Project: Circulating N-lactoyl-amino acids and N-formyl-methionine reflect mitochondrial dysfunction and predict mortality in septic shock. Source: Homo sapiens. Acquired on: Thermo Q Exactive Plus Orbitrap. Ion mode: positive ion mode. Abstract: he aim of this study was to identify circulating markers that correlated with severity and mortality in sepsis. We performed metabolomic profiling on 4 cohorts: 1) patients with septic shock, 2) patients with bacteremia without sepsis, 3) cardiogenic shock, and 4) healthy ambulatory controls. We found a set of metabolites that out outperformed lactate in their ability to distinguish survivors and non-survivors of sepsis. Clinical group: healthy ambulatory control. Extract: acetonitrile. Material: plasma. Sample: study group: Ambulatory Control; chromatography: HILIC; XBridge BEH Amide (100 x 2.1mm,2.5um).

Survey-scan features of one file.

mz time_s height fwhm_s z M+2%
249.096 305 2.7e5 12 - -
142.086 305 2.5e5 7 - -
150.000 305 1.8e5 18 - -
177.087 305 1.6e5 7 - -
288.086 305 1.5e5 7 - -
167.074 305 1.3e5 8 - -
388.132 305 1.3e5 6 - -
227.045 305 1.2e5 12 - -
252.103 305 1.2e5 7 - -
277.103 305 1.2e5 5 - -
218.092 305 9.7e4 9 - -
165.055 306 9.0e5 10 - -
161.128 306 7.2e5 18 - -
197.053 306 5.8e5 9 - -
116.114 306 5.4e5 9 - -
170.079 306 4.6e5 7 - -
118.122 306 4.6e5 10 - -
174.124 306 4.3e5 7 - -
169.058 306 3.3e5 7 - -
123.044 306 2.7e5 10 - -
86.060 306 2.5e5 22 - -
227.083 306 2.1e5 13 - -
261.088 306 2.1e5 14 - -
359.135 306 2.0e5 10 - -
217.118 306 1.6e5 8 - -
187.071 306 1.5e5 3 - -
224.095 306 1.4e5 21 - -
129.054 306 1.4e5 5 - -
402.146 306 1.3e5 14 - -
98.035 306 1.1e5 9 - -
393.082 306 9.6e4 5 - -
230.133 306 9.1e4 17 - -
254.066 306 6.9e4 6 - -
240.095 307 8.0e5 5 - -
243.095 307 4.5e5 5 - -
142.063 307 4.0e5 3 - -
648.336 307 3.3e5 5 - -
218.114 307 3.3e5 6 - -
509.163 307 2.7e5 5 - -
626.353 307 2.4e5 3 - -
201.087 307 2.1e5 5 - -
96.068 307 1.5e5 5 - -
220.118 307 1.4e5 5 - -
333.176 307 1.3e5 5 - -
504.207 307 1.1e5 6 - -
179.043 307 9.6e4 8 - -
97.040 307 7.5e4 20 - -
115.087 307 6.6e4 6 - -
204.087 308 5.4e5 7 - -
150.077 308 3.7e5 6 - -
268.154 308 2.4e5 6 - -
186.076 308 2.1e5 6 - -
221.113 308 1.9e5 6 - -
139.988 308 1.4e5 10 - -
126.055 308 1.3e5 8 - -
209.038 308 5.5e4 7 - -
136.076 310 9.1e5 12 1 -
161.092 310 8.8e5 6 1 -
89.042 310 7.4e5 6 - -
203.045 310 6.4e5 10 - -
119.016 310 4.2e5 12 - -
111.020 310 4.1e5 7 - -
184.072 310 3.2e5 5 - -
123.055 310 2.9e5 7 - -
203.066 310 2.4e5 8 - -
175.071 310 2.2e5 5 - -
119.049 310 2.1e5 8 - -
334.093 310 2.1e5 6 - -
205.097 310 2.0e5 15 - -
365.105 310 1.6e5 10 - -
415.133 310 1.6e5 7 - -
115.050 310 1.6e5 7 - -
203.102 310 1.5e5 8 - -
392.105 310 1.5e5 13 - -
340.113 310 1.2e5 5 - -
87.044 310 1.1e5 6 - -
298.115 310 1.0e5 5 - -
178.071 310 1.0e5 8 - -
176.953 310 9.0e4 7 - -
262.140 310 8.3e4 7 - -
293.086 310 8.2e4 7 - -
178.053 310 7.6e4 8 - -
141.983 310 6.6e4 6 - -
202.101 310 6.4e4 8 - -
246.084 310 5.3e4 8 - -
145.050 311 9.6e5 8 1 16
150.058 311 7.0e5 9 - -
151.070 311 6.3e5 7 - -
317.056 311 6.0e5 12 1 -
168.096 311 5.2e5 7 - -
163.060 311 4.9e5 6 - -
166.086 311 4.6e5 8 - -
127.039 311 4.4e5 7 - -
130.050 311 4.0e5 19 - -
184.133 311 4.0e5 6 - -
97.028 311 3.9e5 7 - -
209.081 311 3.8e5 13 - -
102.045 311 3.6e5 8 - -
111.055 311 3.2e5 9 - -
133.059 311 3.1e5 6 - -
169.080 311 3.0e5 7 - -
203.114 311 2.8e5 7 - -
239.106 311 2.7e5 6 - -
174.957 311 2.5e5 8 - -
302.072 311 2.2e5 6 - -
224.113 311 1.9e5 33 - -
133.032 311 1.8e5 9 - -
247.060 311 1.8e5 10 - -
185.103 311 1.6e5 7 - -
203.149 311 1.5e5 12 - -
429.173 311 1.5e5 8 - -
392.166 311 1.5e5 8 - -
163.035 311 1.4e5 6 - -
112.018 311 1.4e5 6 - -
246.145 311 1.4e5 6 - -
221.025 311 1.4e5 14 - -
109.029 311 1.4e5 6 - -
172.072 311 1.3e5 16 - -
150.086 311 1.3e5 7 - -
141.041 311 1.2e5 13 - -
160.025 311 1.2e5 6 - -
160.061 311 1.1e5 8 - -
209.174 311 1.1e5 12 - -
398.125 311 1.1e5 13 - -
291.119 311 1.0e5 6 - -
166.058 311 9.8e4 12 - -
386.146 311 9.8e4 6 - -
115.049 311 9.5e4 7 - -
99.044 311 9.4e4 8 - -
525.121 311 9.0e4 7 - -
184.047 311 8.8e4 6 - -
96.044 311 8.8e4 16 - -
215.983 311 8.5e4 7 - -
203.074 311 8.4e4 7 - -
118.065 311 7.8e4 13 - -
153.066 311 7.6e4 17 - -
76.039 311 7.0e4 12 - -
232.554 311 5.7e4 6 - -
162.076 312 8.0e5 17 - -
203.063 312 6.1e5 7 - -
144.066 312 2.8e5 10 - -
463.157 312 2.6e5 5 - -
144.982 312 2.6e5 15 - -
120.081 312 2.3e5 10 - -
196.095 312 2.0e5 5 - -
390.139 312 1.9e5 14 - -
136.022 312 1.7e5 131 - -
339.038 312 1.6e5 10 - -
305.082 312 1.4e5 9 - -
519.101 312 1.3e5 7 - -
421.152 312 1.2e5 5 - -
203.068 312 1.1e5 7 - -
214.130 312 1.1e5 6 - -
301.118 312 9.8e4 9 - -
218.139 312 9.4e4 6 - -
203.034 312 9.1e4 7 - -
409.112 312 8.7e4 8 - -
89.035 312 8.1e4 9 - -
483.147 312 8.1e4 8 - -
254.088 312 7.8e4 5 - -
113.071 312 6.3e4 17 - -
306.080 312 6.0e4 9 - -
132.066 313 1.1e6 6 - -
277.089 313 1.1e6 5 - -
256.082 313 4.9e5 6 - -
74.060 313 4.9e5 8 - -
80.948 313 3.8e5 10 - -
165.058 313 2.9e5 5 - -
285.116 313 2.8e5 5 - -
124.039 313 2.8e5 7 - -
88.039 313 2.4e5 7 - -
82.945 313 1.7e5 9 - -
259.005 313 1.6e5 3 - -
209.089 313 9.8e4 8 - -
134.118 313 9.3e4 18 - -
313.100 313 9.0e4 6 - -
203.071 313 7.8e4 9 - -
541.083 313 6.9e4 9 - -
232.118 313 5.7e4 7 - -
87.046 313 5.4e4 12 - -
158.118 313 5.3e4 12 - -
206.102 313 5.3e4 9 - -
477.213 313 5.1e4 15 - -
87.055 313 4.7e4 14 - -
283.140 314 6.1e5 7 1 -
366.116 315 1.0e6 5 - -
263.074 315 9.0e5 6 1 -
132.077 315 8.9e5 6 - -
142.086 315 7.6e5 7 - -
372.136 315 6.8e5 5 - -
321.082 315 5.2e5 6 - -
146.092 315 4.3e5 6 - -
163.110 315 3.2e5 5 - -
189.123 315 2.8e5 6 - -
191.103 315 2.5e5 6 - -
81.045 315 2.4e5 7 - -
124.087 315 2.0e5 14 - -
291.106 315 1.9e5 6 - -
110.060 315 1.7e5 7 - -
359.036 315 1.1e5 5 - -
